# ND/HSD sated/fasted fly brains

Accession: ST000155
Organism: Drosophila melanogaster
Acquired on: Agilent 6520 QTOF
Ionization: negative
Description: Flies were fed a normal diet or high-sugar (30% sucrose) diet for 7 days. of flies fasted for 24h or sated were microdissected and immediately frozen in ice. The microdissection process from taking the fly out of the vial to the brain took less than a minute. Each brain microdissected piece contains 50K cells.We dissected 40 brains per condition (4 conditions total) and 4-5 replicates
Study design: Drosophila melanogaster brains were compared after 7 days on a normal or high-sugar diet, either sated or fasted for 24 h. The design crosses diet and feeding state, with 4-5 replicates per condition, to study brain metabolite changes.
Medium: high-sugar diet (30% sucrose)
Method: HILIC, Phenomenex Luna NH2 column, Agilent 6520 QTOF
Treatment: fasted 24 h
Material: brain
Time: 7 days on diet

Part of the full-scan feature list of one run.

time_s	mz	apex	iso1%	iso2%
974	983.996	7.2e2	-	-
976	293.890	8.0e2	-	-
976	196.907	7.2e2	-	-
977	294.884	7.6e2	-	-
977	662.094	7.1e2	-	-
978	188.903	1.8e3	-	-
978	212.909	1.3e3	-	-
978	214.912	1.1e3	-	-
978	204.913	1.0e3	-	-
978	171.137	9.1e2	-	-
979	192.902	1.8e3	-	-
979	156.947	1.7e3	-	-
979	140.938	9.2e2	-	-
979	150.939	8.8e2	-	-
981	156.944	1.6e3	-	-
981	137.936	6.9e2	-	-
982	60.994	6.8e2	-	-
984	150.936	1.0e3	-	-
986	248.871	1.1e3	-	-
986	247.042	8.8e2	-	-
988	196.910	8.1e2	-	-
989	274.879	7.9e2	-	-
990	236.861	1.5e3	-	-
990	269.066	1.1e3	-	-
990	230.857	6.8e2	-	-
991	143.108	1.1e3	-	-
991	190.899	7.4e2	-	-
994	248.868	1.2e3	-	-
996	176.046	8.2e2	-	-
1000	270.878	1.5e3	-	-
1000	192.953	8.9e2	-	-
1002	283.266	7.3e2	-	-
1003	293.889	1.0e3	-	-
1004	248.872	1.1e3	-	-
1005	204.912	8.6e2	-	-
1006	325.018	7.0e2	-	-
1007	293.893	1.1e3	-	-
1007	249.024	8.8e2	-	-
1007	257.924	8.2e2	-	-
1009	204.914	6.9e2	-	-
1010	194.941	1.1e3	-	-
1011	984.000	7.4e2	-	-
1012	220.887	1.8e3	-	-
1013	270.879	1.4e3	-	-
1013	212.912	8.8e2	-	-
1015	128.035	1.4e3	-	-
1016	188.902	1.5e3	-	-
1016	325.016	1.0e3	-	-
1016	268.897	7.2e2	-	-
1017	352.857	1.5e3	-	-
1017	204.911	7.7e2	-	-
1018	294.889	1.2e3	-	-
1019	220.887	1.4e3	-	-
1019	253.021	7.1e2	-	-
1021	442.864	7.5e2	-	-
1022	230.857	7.0e2	-	-
1023	255.233	1.3e3	-	-
1023	248.869	1.2e3	-	-
1023	176.044	1.1e3	-	-
1023	131.082	7.8e2	-	-
1023	242.080	7.4e2	-	-
1023	230.860	6.9e2	-	-
1025	204.913	8.1e2	-	-
1025	156.986	7.6e2	-	-
1026	275.105	1.4e3	-	-
1026	168.042	7.9e2	-	-
1027	311.901	1.3e3	-	-
1027	194.936	1.1e3	-	-
1027	296.087	8.4e2	-	-
1027	257.924	8.3e2	-	-
1027	190.899	7.6e2	-	-
1028	247.044	1.1e3	-	-
1028	335.898	9.0e2	-	-
1028	165.021	8.1e2	-	-
1028	192.951	6.9e2	-	-
1029	312.059	1.8e3	-	-
1029	137.936	9.0e2	-	-
1029	115.077	7.1e2	-	-
1030	156.947	2.0e3	-	-
1030	983.998	8.3e2	-	-
1030	140.937	7.3e2	-	-
1031	346.876	6.6e2	-	-
1032	325.018	7.8e2	-	-
1033	283.263	7.5e2	-	-
1033	174.061	6.5e2	-	-
1035	114.926	1.9e3	-	-
1036	194.939	1.4e3	-	-
1036	212.912	9.7e2	-	-
1036	395.870	6.6e2	-	-
1037	337.898	9.1e2	-	-
1040	247.041	1.1e3	-	-
1040	165.020	8.2e2	-	-
1040	371.869	6.7e2	-	-
1041	78.960	6.9e2	-	-
1042	249.022	7.4e2	-	-
1043	212.909	8.5e2	-	-
1043	283.266	7.7e2	-	-
1044	137.935	9.5e2	-	-
1044	176.927	6.9e2	-	-
1047	150.937	1.7e3	-	-
1048	173.102	1.3e3	-	-
1048	132.028	9.8e2	-	-
1048	247.043	9.0e2	-	-
1049	194.939	1.3e3	-	-
1049	140.940	7.8e2	-	-
1050	490.799	8.3e2	-	-
1054	350.047	8.7e2	-	-
1054	313.924	6.5e2	-	-
1055	287.911	1.4e3	-	-
1057	196.904	1.5e3	-	-
1057	1000.923	1.2e3	-	-
1057	227.201	6.6e2	-	-
1058	371.866	8.8e2	-	-
1058	346.878	8.8e2	-	-
1058	270.929	8.1e2	-	-
1060	248.971	1.8e3	-	-
1061	270.882	1.6e3	-	-
1061	442.865	1.2e3	-	-
1061	235.180	7.6e2	-	-
1061	140.937	7.4e2	-	-
1063	325.018	9.5e2	-	-
1063	268.900	6.9e2	-	-
1064	444.862	9.2e2	-	-
1064	176.927	6.6e2	-	-
1065	233.040	9.6e2	-	-
1065	258.037	8.9e2	-	-
1065	325.016	7.2e2	-	-
1066	150.939	1.4e3	-	-
1066	270.887	1.4e3	-	-
1066	290.910	8.3e2	-	-
1067	196.907	1.3e3	-	-
1067	372.866	8.1e2	-	-
1067	216.912	6.6e2	-	-
1070	233.059	7.8e2	-	-
1070	414.866	7.5e2	-	-
1072	192.902	1.7e3	-	-
1072	353.857	7.3e2	-	-
1073	176.983	7.7e2	-	-
1074	397.863	1.1e3	-	-
1074	198.953	6.6e2	-	-
1075	239.017	1.8e3	-	-
1075	289.910	7.9e2	-	-
1076	354.855	9.3e2	-	-
1077	372.864	1.0e3	-	-
1078	212.915	6.8e2	-	-
1079	173.106	1.3e3	-	-
1079	143.108	1.0e3	-	-
1079	171.138	9.9e2	-	-
1079	235.921	6.9e2	-	-
1080	196.905	2.0e3	-	-
1080	365.889	1.2e3	-	-
1080	490.801	1.1e3	-	-
1080	137.939	6.8e2	-	-
1081	442.868	1.6e3	-	-
1082	456.832	9.0e2	-	-
1083	176.981	7.2e2	-	-
1084	397.868	1.3e3	-	-
1087	194.934	1.5e3	-	-
1087	138.941	1.2e3	-	-
1087	165.018	9.6e2	-	-
1089	176.930	8.2e2	-	-
1089	270.930	7.9e2	-	-
1090	290.908	7.9e2	-	-
1091	198.954	6.9e2	-	-
1093	372.868	9.5e2	-	-
1093	272.885	7.4e2	-	-
1094	194.938	1.5e3	-	-
1094	354.854	9.5e2	-	-
1094	227.203	6.8e2	-	-
1094	122.968	6.6e2	-	-
1095	260.916	6.9e2	-	-
1097	311.902	1.9e3	-	-
1097	353.857	7.7e2	-	-
1097	268.900	7.0e2	-	-
1098	152.931	9.9e2	-	-
1098	259.921	9.9e2	-	-
1099	255.233	1.5e3	-	-
1099	535.807	1.0e3	-	-
1099	209.934	9.9e2	-	-
1100	983.991	7.4e2	-	-
1101	173.107	1.0e3	-	-
1102	371.871	9.2e2	-	-
1102	186.974	7.8e2	-	-
1103	476.841	1.2e3	-	-
1104	141.014	8.2e2	-	-
1105	344.030	6.5e2	-	-
1107	150.935	1.6e3	-	-
1108	272.089	1.7e3	-	-
1108	318.888	7.3e2	-	-
1109	137.936	1.1e3	-	-
1109	304.061	9.7e2	-	-
1109	328.060	8.5e2	-	-
1109	439.874	7.0e2	-	-
1110	457.832	7.9e2	-	-
1110	122.966	6.5e2	-	-
1111	198.954	8.9e2	-	-
1111	176.929	7.7e2	-	-
1111	552.817	7.7e2	-	-
1116	257.925	1.2e3	-	-
1117	372.865	8.0e2	-	-
